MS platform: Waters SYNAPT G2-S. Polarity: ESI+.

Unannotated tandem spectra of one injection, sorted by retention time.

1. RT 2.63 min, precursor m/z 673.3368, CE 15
233.0756 2
353.1645 1
364.1302 1
461.2417 1
509.3007 1
542.6434 1
609.7275 1
639.1625 1
641.2529 2
673.3340 100

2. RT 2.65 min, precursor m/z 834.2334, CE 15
221.0831 52
266.9994 34
281.0498 96
282.0515 51
283.0482 36
341.0171 24
355.0675 100
356.0689 68
357.0647 89
415.0400 24

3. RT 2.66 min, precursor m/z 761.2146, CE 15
147.0652 33
221.0848 27
281.0497 100
282.0489 29
283.0478 57
326.9673 22
341.0154 28
343.0088 23
343.0175 33
761.2070 28

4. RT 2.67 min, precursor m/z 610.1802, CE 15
147.0651 22
221.0846 35
266.9969 48
267.9988 17
281.0503 49
282.0495 18
283.0459 12
355.0687 100
356.0672 45
400.9840 19

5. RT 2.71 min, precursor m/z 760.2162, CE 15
147.0655 39
208.0313 26
221.0838 42
281.0484 100
282.0518 55
283.0474 58
341.0161 37
342.0178 39
355.0688 22
429.0876 23

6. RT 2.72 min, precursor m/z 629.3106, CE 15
112.8952 3
214.0424 1
225.0620 2
396.3933 3
475.5425 2
522.1831 2
525.5038 2
559.3596 2
563.1290 2
629.3092 100

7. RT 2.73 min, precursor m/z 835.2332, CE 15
221.0824 36
266.9968 25
281.0511 50
282.0501 35
283.0451 54
355.0677 100
356.0652 37
357.0680 85
358.0677 29
835.2405 47

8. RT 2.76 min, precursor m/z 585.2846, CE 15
154.1197 2
156.1214 2
163.8402 2
264.2272 2
303.0448 3
352.2603 3
391.0376 2
415.4136 3
537.5081 2
585.2849 100

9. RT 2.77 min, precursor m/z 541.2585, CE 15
203.1407 3
232.8295 2
283.0511 4
326.9430 3
366.3281 2
367.2463 2
434.1082 2
507.5038 3
523.4528 5
541.2576 100

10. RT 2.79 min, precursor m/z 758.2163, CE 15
147.0654 22
207.0317 24
221.0841 33
281.0498 100
282.0482 22
326.9645 18
341.0178 43
355.0680 25
429.0834 18
503.1039 19

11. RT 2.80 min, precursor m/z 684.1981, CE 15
207.0316 47
221.0848 41
266.9984 24
341.0154 100
342.0166 41
343.0139 25
355.0693 38
400.9818 24
429.0864 61
684.2014 24

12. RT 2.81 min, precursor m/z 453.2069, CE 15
161.0273 3
222.1884 3
290.2047 2
361.2415 3
361.3305 2
368.2999 2
389.2721 3
398.6918 3
434.3847 3
453.2098 100

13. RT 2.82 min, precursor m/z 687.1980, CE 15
234.1691 78
341.0154 99
342.0161 81
343.0083 45
343.0172 100
344.0161 34
357.0683 73
430.0857 38
431.0875 68
432.0870 42

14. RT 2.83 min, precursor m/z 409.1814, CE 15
243.1014 8
286.2694 11
290.8661 7
312.2567 15
338.1941 20
348.2368 9
351.9871 15
391.1977 11
392.2889 10
409.1777 100

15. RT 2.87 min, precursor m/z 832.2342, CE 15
221.0835 35
266.9996 28
281.0503 69
282.0494 14
341.0172 32
355.0681 100
356.0706 40
357.0634 16
429.0880 14
832.2339 25

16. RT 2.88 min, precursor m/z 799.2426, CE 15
177.1183 50
221.0860 100
282.0507 42
283.0502 45
445.0276 41
582.2205 73
585.5100 52
626.9614 79
672.9354 63
706.5295 62

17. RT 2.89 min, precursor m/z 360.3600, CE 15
131.0704 8
252.8891 8
268.2951 29
268.3001 64
292.2657 14
302.1750 6
342.0138 8
343.0103 12
343.9629 7
360.3599 100

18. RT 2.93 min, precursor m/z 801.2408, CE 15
187.9067 31
494.0801 42
566.5856 30
589.9616 30
596.6428 48
600.1309 100
609.9766 41
660.6761 30
687.0710 35
693.3046 34

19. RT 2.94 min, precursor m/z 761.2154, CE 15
268.0007 26
281.0506 100
282.0486 41
283.0503 90
328.9617 29
341.0154 52
342.0153 62
343.0135 57
417.0302 26
761.2171 47

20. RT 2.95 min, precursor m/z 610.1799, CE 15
221.0836 28
266.9987 76
267.9965 14
268.9951 14
281.0494 57
282.0509 19
355.0687 100
356.0704 38
357.0659 20
400.9788 11

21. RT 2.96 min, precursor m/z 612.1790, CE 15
167.8776 43
221.0817 27
267.0003 31
268.9953 31
281.0465 41
283.0515 20
355.0649 24
357.0620 32
357.0700 25
401.8981 100

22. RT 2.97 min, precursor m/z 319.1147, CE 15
132.0769 26
151.0960 53
190.9992 26
200.9889 29
248.9859 100
249.9850 37
265.0188 80
281.0501 62
305.1850 44
319.1109 80

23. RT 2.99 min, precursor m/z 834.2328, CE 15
221.0845 32
222.0831 24
266.9998 39
281.0515 100
282.0514 57
283.0492 26
343.0137 25
355.0695 76
356.0689 61
357.0659 50

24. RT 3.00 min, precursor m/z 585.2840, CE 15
133.0887 4
245.0761 4
287.2766 4
487.0064 4
487.0345 4
496.5655 4
513.6870 5
536.5236 4
571.4761 5
585.2839 100

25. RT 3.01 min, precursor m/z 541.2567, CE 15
112.8966 4
183.1193 7
219.1469 7
234.9136 9
305.1263 6
388.8454 4
442.1657 6
475.2394 9
528.2086 5
541.2540 100

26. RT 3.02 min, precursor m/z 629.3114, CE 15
107.0858 2
114.8937 3
176.9094 2
210.8454 2
326.2860 2
343.0694 2
478.9009 2
486.3398 3
601.3811 2
629.3118 100

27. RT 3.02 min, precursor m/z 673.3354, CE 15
312.2917 3
316.8149 3
415.1419 3
448.1408 3
514.4596 2
591.2550 2
633.0535 3
646.5092 3
655.5295 3
673.3344 100

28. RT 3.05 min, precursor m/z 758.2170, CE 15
147.0656 29
207.0342 14
221.0833 36
281.0502 100
282.0499 32
326.9647 23
341.0167 53
355.0680 21
415.0341 14
429.0862 20

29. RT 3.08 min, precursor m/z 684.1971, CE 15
147.0651 25
207.0322 33
221.0843 41
281.0503 21
341.0156 100
342.0164 32
343.0142 22
355.0683 44
400.9834 15
429.0856 51

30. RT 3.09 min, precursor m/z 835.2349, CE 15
147.0655 49
221.0855 70
266.9962 80
281.0511 67
282.0506 68
283.0461 43
355.0678 100
356.0690 96
357.0723 57
835.2340 44

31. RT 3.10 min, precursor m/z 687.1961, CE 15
209.0306 31
222.0837 27
223.0811 36
341.0175 63
342.0161 56
343.0150 100
344.0154 33
356.0673 29
432.0844 27
687.1981 31

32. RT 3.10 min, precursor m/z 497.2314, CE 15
114.8902 12
145.1012 20
178.8712 14
214.8393 14
352.7885 10
353.1296 10
382.2797 11
470.4680 24
478.4437 13
497.2379 100

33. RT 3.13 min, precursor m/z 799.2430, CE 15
119.0160 17
184.0687 17
252.3161 100
407.8912 19
418.0073 19
516.7073 27
636.9214 19
722.1887 18
751.4166 19
788.8068 16

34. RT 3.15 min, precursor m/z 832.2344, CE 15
147.0657 19
207.0328 15
221.0843 45
266.9973 37
281.0492 79
341.0176 32
355.0679 100
356.0649 15
356.0724 21
832.2405 14

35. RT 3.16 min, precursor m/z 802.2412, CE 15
112.8966 94
212.1091 88
221.1150 61
223.0869 100
340.1763 67
504.4128 73
511.8715 90
673.5765 61
698.9656 98
711.8596 63

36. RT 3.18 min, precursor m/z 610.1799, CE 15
147.0665 24
221.0844 61
266.9989 62
268.0005 24
281.0496 68
355.0661 100
355.0734 39
356.0687 54
357.0653 20
400.9810 27

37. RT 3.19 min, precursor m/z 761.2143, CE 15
221.0829 33
266.9981 26
281.0471 70
281.0532 47
282.0481 46
283.0487 100
284.0483 25
341.0136 36
342.0160 35
343.0131 63

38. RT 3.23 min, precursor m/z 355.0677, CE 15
165.1403 21
233.0862 15
250.9610 18
252.9654 20
266.9994 100
268.0047 33
268.9967 16
295.1991 14
324.9860 63
326.9659 38

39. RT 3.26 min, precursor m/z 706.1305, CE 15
167.8190 58
242.2638 70
314.1040 56
361.2501 58
380.9008 56
582.2954 66
645.9586 59
646.2360 55
697.2642 56
706.1338 100

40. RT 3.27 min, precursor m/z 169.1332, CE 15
131.0620 100
139.0526 46

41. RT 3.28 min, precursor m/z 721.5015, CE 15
102.1412 84
139.9134 58
168.1405 61
254.8846 52
394.4306 73
449.2854 58
563.0673 50
657.3568 55
658.7302 48
721.5035 100

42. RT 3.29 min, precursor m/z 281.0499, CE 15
158.9765 43
174.1875 29
178.9635 54
192.9808 45
202.0467 34
248.9927 46
250.9664 66
266.9968 100
277.0749 33
281.0540 52

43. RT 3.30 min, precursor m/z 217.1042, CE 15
116.0656 69
134.0578 58
146.0796 100
146.0954 65
147.0851 79
157.0640 60
161.0940 65
162.0885 40
187.0853 54
200.1132 85

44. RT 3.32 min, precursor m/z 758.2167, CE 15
147.0661 30
207.0311 20
221.0824 28
281.0505 100
282.0515 33
283.0473 18
341.0150 52
342.0179 16
355.0687 19
503.1036 20

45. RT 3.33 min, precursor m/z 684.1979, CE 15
147.0665 26
207.0299 31
221.0825 32
266.9982 31
281.0500 25
341.0156 100
342.0162 40
355.0696 32
429.0857 44
430.0857 21

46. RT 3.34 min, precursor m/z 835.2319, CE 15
221.0831 38
266.9986 55
281.0497 56
282.0530 37
283.0478 47
342.0158 31
343.0171 36
355.0672 100
356.0682 61
357.0653 80

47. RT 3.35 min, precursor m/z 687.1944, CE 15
207.0301 35
221.0818 31
223.0797 24
341.0135 36
342.0182 66
343.0157 100
344.0154 57
355.0684 37
357.0688 62
431.0861 40

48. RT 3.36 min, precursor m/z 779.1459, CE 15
227.1984 26
299.2574 13
508.4511 13
515.4111 14
523.4678 12
535.4715 11
549.4797 14
591.5452 11
779.1382 69
779.1537 100

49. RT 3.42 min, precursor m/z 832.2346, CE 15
147.0662 30
207.0313 20
221.0839 46
266.9981 25
281.0500 88
283.0505 25
341.0163 33
355.0690 100
356.0687 39
357.0671 24

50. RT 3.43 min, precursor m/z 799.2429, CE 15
112.8980 94
176.0974 86
444.8134 56
504.4295 71
525.4648 52
603.5286 53
635.6057 94
637.2809 64
644.6317 100
774.6482 70

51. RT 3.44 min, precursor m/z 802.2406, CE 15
388.3328 70
491.9546 100
503.9012 74
543.4543 77
593.5966 68
707.5045 75
710.4667 85
715.3572 91
733.4663 100
735.1935 75

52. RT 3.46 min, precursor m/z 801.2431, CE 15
139.9324 72
498.5274 100
504.6877 75
552.7349 64
583.8542 67
602.3961 65
621.6998 77
732.1111 81
739.3636 95
776.9257 72

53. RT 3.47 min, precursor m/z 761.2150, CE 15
221.0847 30
281.0501 100
282.0491 60
283.0443 24
283.0501 57
326.9702 19
328.9633 16
343.0156 18
430.0845 18
761.2188 24

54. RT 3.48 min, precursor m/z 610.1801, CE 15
147.0641 20
221.0850 50
266.9985 96
267.9968 30
281.0496 44
283.0478 13
355.0682 100
356.0679 40
357.0652 37
400.9889 11

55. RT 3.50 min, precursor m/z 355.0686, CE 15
224.9435 20
250.9644 33
251.9673 33
266.9978 100
271.2128 15
294.9423 32
324.9866 41
325.9831 28
339.1839 25
355.0730 22

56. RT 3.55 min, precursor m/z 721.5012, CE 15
173.1890 92
293.0212 75
402.9955 100
455.0200 75
570.3041 79
662.5078 81
668.6069 71
709.8939 88
714.5410 88
721.5077 90

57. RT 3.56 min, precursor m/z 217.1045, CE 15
142.0640 37
145.1048 72
146.0564 58
147.1072 63
171.0290 43
186.0916 48
187.0927 54
191.1557 39
200.1082 36
203.1320 100

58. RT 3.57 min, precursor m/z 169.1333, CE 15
117.0566 36
154.0248 61
169.1333 100

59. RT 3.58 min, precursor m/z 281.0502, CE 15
124.1020 34
178.9647 67
248.9880 77
250.9660 100
262.1795 50
263.2129 41
265.0201 35
266.9945 49
267.9926 48
269.9728 54

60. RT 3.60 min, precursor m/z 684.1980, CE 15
147.0663 26
207.0327 35
221.0835 42
266.9977 55
281.0499 27
341.0152 100
342.0177 37
355.0671 44
429.0860 54
430.0872 34
